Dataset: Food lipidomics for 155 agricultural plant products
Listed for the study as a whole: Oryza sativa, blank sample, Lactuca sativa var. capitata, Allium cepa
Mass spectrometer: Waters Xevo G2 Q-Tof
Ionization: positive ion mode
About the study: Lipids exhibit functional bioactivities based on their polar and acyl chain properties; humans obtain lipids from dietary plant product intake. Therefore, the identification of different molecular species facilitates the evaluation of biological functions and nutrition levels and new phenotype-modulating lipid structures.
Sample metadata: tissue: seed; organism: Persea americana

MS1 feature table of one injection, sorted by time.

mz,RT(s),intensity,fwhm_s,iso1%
151.129,430,4.4e2,2,-
760.598,430,4.2e2,2,-
167.036,430,3.8e2,3,-
859.537,430,1.3e3,4,51
857.537,430,1.1e3,5,-
932.761,430,9.6e2,5,-
838.696,431,1.2e3,3,-
691.438,431,8.2e2,3,-
931.730,431,4.4e2,2,-
397.381,431,4.0e2,1,-
273.260,431,1.3e3,4,-
840.720,431,5.9e2,2,-
690.444,431,4.9e2,1,-
290.285,431,4.4e2,4,-
329.325,431,3.6e2,2,-
190.957,431,1.3e3,2,-
219.176,431,3.8e2,2,-
933.778,431,3.6e2,2,-
769.667,431,5.8e2,1,-
782.572,431,4.9e2,2,-
689.467,431,3.9e2,3,-
328.320,432,1.1e3,5,-
893.766,432,7.1e2,1,-
931.742,432,5.1e2,1,-
392.285,432,5.0e2,3,-
864.701,432,5.6e2,1,-
427.367,432,4.9e2,5,-
854.722,432,4.6e2,1,-
768.681,432,4.5e2,2,-
868.735,432,1.5e3,5,-
118.087,432,6.7e2,1,-
892.778,432,6.5e2,2,-
893.715,432,3.7e2,2,-
814.666,432,3.4e2,1,-
171.145,432,7.2e2,3,-
183.151,432,5.7e2,5,-
689.436,432,4.9e2,2,-
870.732,432,4.8e2,2,-
338.343,432,3.4e2,2,-
188.958,433,1.2e3,17,-
